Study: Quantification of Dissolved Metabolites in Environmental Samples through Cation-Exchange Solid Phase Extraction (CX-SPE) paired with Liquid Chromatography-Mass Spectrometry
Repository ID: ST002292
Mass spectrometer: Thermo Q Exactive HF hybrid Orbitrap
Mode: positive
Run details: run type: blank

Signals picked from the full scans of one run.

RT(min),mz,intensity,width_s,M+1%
2.25,316.176,8.7e4,23,-
2.25,280.119,8.6e4,15,-
2.25,205.097,8.4e4,8,-
2.25,364.212,8.3e4,8,-
2.25,167.082,8.1e4,7,-
2.25,267.179,8.0e4,4,-
2.25,360.181,7.7e4,10,-
2.25,263.139,7.6e4,10,-
2.25,209.129,7.6e4,15,-
2.25,339.109,7.6e4,7,-
2.25,328.155,7.5e4,4,-
2.25,256.118,7.1e4,6,-
2.25,235.108,7.0e4,7,-
2.25,314.160,6.8e4,6,-
2.27,82.066,1.7e5,6,-
2.27,187.108,1.7e5,7,-
2.27,129.102,1.7e5,8,-
2.27,136.087,1.7e5,5,-
2.27,380.174,1.6e5,9,-
2.27,127.087,1.6e5,5,-
2.27,99.092,1.5e5,19,-
2.27,293.124,1.5e5,7,-
2.27,163.098,1.5e5,5,-
2.27,88.040,1.2e5,6,-
2.27,232.155,1.1e5,10,-
2.27,148.087,8.4e4,4,-
2.27,229.119,7.5e4,33,-
2.27,362.197,7.1e4,7,-
2.27,352.176,6.9e4,9,-
2.27,325.093,6.9e4,5,-
2.27,230.248,6.6e4,30,-
2.27,251.139,6.2e4,14,-
2.28,394.189,7.9e4,7,-
2.28,358.165,7.6e4,5,-
2.32,336.147,1.1e5,28,-
2.32,121.065,3.2e4,24,-
2.33,198.124,6.6e4,28,-
2.33,329.280,4.6e4,54,-
2.33,410.184,3.3e4,23,-
2.35,253.128,1.2e5,7,-
